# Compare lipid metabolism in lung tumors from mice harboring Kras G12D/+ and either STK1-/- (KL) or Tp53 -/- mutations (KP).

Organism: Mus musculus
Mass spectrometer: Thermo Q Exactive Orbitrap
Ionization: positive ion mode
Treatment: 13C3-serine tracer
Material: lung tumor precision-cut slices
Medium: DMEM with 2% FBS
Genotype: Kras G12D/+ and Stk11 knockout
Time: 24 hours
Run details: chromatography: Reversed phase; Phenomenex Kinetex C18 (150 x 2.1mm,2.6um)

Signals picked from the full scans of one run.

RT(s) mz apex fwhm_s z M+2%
722 1410.123 3.1e6 5 1 -
722 625.520 2.6e6 4 - -
722 907.794 2.5e6 8 1 -
722 1432.113 2.4e6 4 1 -
722 812.543 2.3e6 6 1 -
722 994.786 2.2e6 6 1 -
722 626.522 1.9e6 3 - -
722 950.817 1.6e6 7 1 -
722 928.833 1.6e6 6 - -
722 788.520 1.5e6 4 1 -
722 705.562 1.5e6 6 - -
722 841.577 1.4e6 7 - -
722 713.532 1.2e6 5 - -
723 1434.126 9.5e6 3 1 -
723 1458.090 5.1e6 5 1 50
723 1464.138 4.1e6 4 1 -
723 740.555 3.0e6 3 1 -
723 1456.078 2.8e6 5 - -
723 1392.079 2.2e6 2 1 -
723 1440.043 2.0e6 3 1 -
723 780.590 1.7e6 5 1 -
723 836.544 1.5e6 7 - -
723 696.495 1.1e6 3 - -
723 551.503 1.1e6 8 - -
723 818.605 9.0e5 3 - -
723 1574.155 5.2e6 3 1 51
723 1522.124 3.7e6 4 1 -
723 1548.142 3.0e6 2 1 -
723 1573.141 2.1e6 2 - -
723 774.543 2.0e6 3 - -
723 1598.152 1.8e6 2 - -
723 533.493 1.8e6 3 - -
723 522.597 1.7e6 6 - -
723 1416.040 1.6e6 3 - -
723 1532.106 1.5e6 5 - -
723 601.519 1.5e6 4 - -
723 1557.107 1.1e6 3 - -
723 657.235 1.1e6 3 - -
723 721.612 8.2e5 4 - -
724 1508.142 8.0e6 3 1 61
724 793.589 4.6e6 8 - -
724 768.591 3.2e6 7 1 -
724 1580.149 1.6e6 5 - -
724 1486.116 9.8e5 4 - -
724 1426.120 5.7e6 5 1 34
724 1440.100 4.8e6 5 1 46
724 1450.084 2.9e6 3 1 -
725 1476.097 7.7e6 3 1 -
725 1465.170 7.1e6 3 1 37
726 677.532 1.7e6 9 - -
726 540.526 1.6e6 5 - -
727 1411.090 3.0e6 7 - -
727 739.581 1.3e6 5 - -
729 1514.097 1.6e6 2 1 -
730 1438.120 4.2e6 4 1 -
730 1496.049 3.4e6 5 1 -
730 796.633 1.1e6 5 - -
730 676.528 4.8e6 6 - -
730 1426.085 4.7e6 4 1 39
730 530.478 1.5e6 8 - -
731 772.584 9.4e6 5 1 -
731 704.558 7.0e6 6 1 -
731 1507.146 2.9e6 11 - -
731 836.607 2.4e6 5 - -
731 1559.162 1.7e6 3 - -
731 1480.072 1.7e6 3 1 -
731 721.557 1.5e6 6 - -
731 772.524 1.4e6 2 - -
731 607.509 1.3e6 6 - -
732 816.589 6.3e6 4 1 -
732 794.624 6.2e6 4 - -
732 1516.113 4.3e6 3 1 -
732 1440.138 3.9e6 4 1 48
732 1534.160 3.3e6 5 1 -
732 1560.172 2.8e6 4 - -
732 1551.154 2.3e6 8 - -
732 1511.161 1.9e6 3 - -
732 754.538 3.5e6 5 1 -
732 746.509 3.1e6 5 1 -
732 1457.077 1.3e6 5 - -
732 551.504 9.7e5 4 - -
733 1492.118 9.0e6 4 1 -
733 757.622 5.4e6 6 1 -
733 1498.060 4.2e6 7 1 -
733 1499.163 2.0e6 7 - -
733 730.538 1.7e6 4 - -
733 705.590 1.0e6 7 - -
733 669.334 8.9e6 5 1 -
733 1536.172 8.0e6 4 1 51
733 1424.049 4.7e6 6 1 -
733 583.508 4.4e6 5 1 -
733 1561.175 2.5e6 4 1 -
733 872.760 1.1e6 4 - -
734 1550.153 2.4e6 9 - -
734 609.524 1.9e6 12 - -
734 1456.075 1.4e6 6 - -
734 1434.090 4.8e6 6 1 -
734 553.568 2.8e6 4 - -
734 571.579 2.2e6 6 - -
734 822.601 1.4e6 12 - -
735 1466.155 3.7e6 3 1 -
735 1512.173 3.5e6 5 1 51
735 1567.150 1.4e6 12 - -
735 1506.089 1.2e6 7 - -
736 1578.184 4.1e6 6 1 -
736 1454.079 2.1e6 6 - -
736 1437.108 1.3e6 9 - -
736 1427.065 2.4e6 6 - -
736 722.511 1.1e6 5 - -
737 585.524 3.9e6 8 1 -
737 747.599 2.3e6 6 - -
737 1467.064 1.2e6 7 - -
737 1442.060 6.2e6 5 1 -
737 1534.121 4.1e6 13 1 -
737 1453.078 3.0e6 6 - -
738 1476.076 6.7e6 7 1 -
738 1475.123 1.6e6 6 - -
738 765.599 1.1e6 4 - -
738 1419.062 1.0e6 4 - -
738 556.494 8.9e6 6 1 -
738 945.774 6.8e6 15 1 -
738 577.519 5.1e6 6 1 -
738 1468.075 4.7e6 5 1 -
738 1436.067 2.0e6 4 1 63
738 1466.059 1.1e6 8 - -
738 1485.158 1.1e6 4 - -
739 740.522 5.7e6 9 1 -
739 736.630 4.4e6 4 1 -
739 1452.101 3.2e6 5 1 58
739 1500.078 3.1e6 6 1 68
739 714.619 3.0e6 14 - -
739 1428.075 2.2e6 6 1 -
739 820.643 1.5e6 3 - -
739 561.524 8.2e5 4 - -
739 1482.148 6.5e6 6 1 41
739 862.785 1.9e6 7 - -
739 524.531 1.6e6 4 - -
739 704.524 1.3e6 6 - -
740 693.562 3.3e6 8 - -
740 730.574 2.8e6 6 1 -
740 870.658 2.3e6 3 1 -
740 772.525 1.8e6 3 - -
740 580.493 1.3e6 5 - -
740 797.589 1.0e6 3 - -
740 817.593 9.4e5 2 - -
740 994.786 9.1e5 5 - -
740 781.557 8.2e5 4 - -
740 1561.142 3.9e6 6 - -
740 824.770 2.9e6 7 1 -
740 688.527 2.8e6 4 1 -
740 1584.137 1.9e6 3 1 -
740 1602.187 1.7e6 5 1 -
740 1474.118 1.6e6 6 - -
740 1576.169 1.1e6 6 - -
740 1565.215 9.8e5 2 - -
740 929.836 9.7e5 8 - -
740 928.833 9.3e5 7 - -
740 522.525 8.9e5 5 - -
741 1582.177 2.8e6 4 1 49
741 1470.084 2.7e6 7 - -
741 1498.120 2.0e6 4 - -
741 1472.102 1.9e6 5 - -
741 611.540 1.6e6 4 - -
741 1538.194 1.3e6 5 - -
741 1543.190 1.0e6 5 - -
741 681.529 9.7e5 5 - -
741 1628.199 2.6e6 4 1 60
741 1558.122 2.4e6 5 1 -
741 856.582 2.4e6 4 1 -
741 708.545 2.2e6 6 - -
741 715.622 1.8e6 12 - -
741 717.526 1.5e6 10 - -
741 780.554 1.4e6 8 - -
741 1563.206 1.4e6 6 - -
741 1505.130 1.2e6 5 - -
741 952.823 9.0e5 3 - -
741 773.528 8.3e5 5 - -
742 795.628 7.4e6 9 1 -
742 1552.127 5.5e6 4 1 -
742 1668.194 4.4e6 3 1 55
742 1560.135 4.1e6 6 - -
742 613.483 2.3e6 4 1 -
742 1592.162 1.2e6 7 - -
742 850.785 1.2e6 5 - -
742 974.817 1.1e6 5 - -
742 595.472 1.0e6 5 - -
743 901.805 6.0e6 9 1 -
743 1526.113 5.4e6 5 1 64
743 745.621 4.5e6 5 1 -
743 720.591 3.5e6 2 - -
743 798.600 3.2e6 5 1 -
743 651.535 3.1e6 5 1 -
743 1516.075 3.1e6 4 1 -
743 1542.089 2.4e6 5 1 -
743 814.535 2.2e6 5 - -
743 680.525 1.7e6 5 - -
743 1511.085 1.5e6 5 1 -
743 1541.079 1.3e6 3 - -
743 802.626 1.1e6 4 - -
743 924.803 8.7e5 7 - -
